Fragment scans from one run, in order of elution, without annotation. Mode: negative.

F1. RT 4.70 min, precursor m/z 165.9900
x = [45.990, 78.967, 108.019, 121.031]
RelativeIntensity = [100, 100, 100, 100]

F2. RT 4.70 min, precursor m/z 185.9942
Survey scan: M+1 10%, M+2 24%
x = [63.964, 81.042, 81.048, 114.026]
RelativeIntensity = [100, 33, 33, 33]

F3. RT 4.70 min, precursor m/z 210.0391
x = [46.997, 59.014, 67.026, 135.046, 136.054]
RelativeIntensity = [100, 100, 100, 100, 100]

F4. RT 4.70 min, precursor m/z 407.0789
x = [63.960, 84.011, 100.039, 113.022, 128.032, 129.032, 130.089, 142.055, 144.038, 216.049, 216.057, 225.994, 306.094, 315.035]
RelativeIntensity = [25, 25, 50, 25, 50, 25, 25, 50, 50, 100, 50, 50, 50, 100]

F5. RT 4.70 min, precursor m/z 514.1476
x = [128.029, 148.035, 209.131, 226.157, 227.117, 331.094, 343.100, 383.227, 429.238]
RelativeIntensity = [67, 33, 33, 33, 33, 100, 33, 33, 33]

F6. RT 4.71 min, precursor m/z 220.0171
x = [59.012, 128.036]
RelativeIntensity = [7, 100]

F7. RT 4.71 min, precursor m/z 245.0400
x = [59.011, 61.987, 128.038]
RelativeIntensity = [7, 100, 9]

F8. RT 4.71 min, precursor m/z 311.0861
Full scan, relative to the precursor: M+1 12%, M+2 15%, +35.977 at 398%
x = [48.993, 89.023, 90.029, 127.866, 128.035, 130.089, 148.033, 186.116, 186.127]
RelativeIntensity = [40, 100, 40, 20, 80, 20, 20, 20, 40]

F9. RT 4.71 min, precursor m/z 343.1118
x = [128.033]
RelativeIntensity = [100]

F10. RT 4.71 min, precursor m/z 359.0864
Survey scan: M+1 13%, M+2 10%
x = [128.033]
RelativeIntensity = [100]

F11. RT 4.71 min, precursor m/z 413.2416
x = [46.993, 59.012, 114.047, 115.050, 128.033, 129.038, 130.075, 148.044, 152.070, 160.067, 226.000, 281.150, 299.171, 369.170]
RelativeIntensity = [12, 6, 6, 12, 100, 6, 6, 12, 6, 12, 6, 6, 6, 12]

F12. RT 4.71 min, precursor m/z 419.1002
x = [59.012, 111.015, 128.035, 148.023, 148.042, 150.015, 164.075, 182.008, 209.108, 219.926, 225.948, 226.002, 295.003, 295.025]
RelativeIntensity = [33, 33, 100, 67, 33, 67, 33, 33, 33, 33, 33, 100, 33, 100]

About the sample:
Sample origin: Homo sapiens
Instrument: ABI Sciex 6600 TripleTOF
Sample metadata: strain: PLC/PRF/5 (PLC) hepatocellular carcinoma cell line; genotype: wild type; material: Cultured cells; chromatography: HILIC; ACQUITY UPLC BEH Amide (100 x 2.1mm,1.7um)
Study: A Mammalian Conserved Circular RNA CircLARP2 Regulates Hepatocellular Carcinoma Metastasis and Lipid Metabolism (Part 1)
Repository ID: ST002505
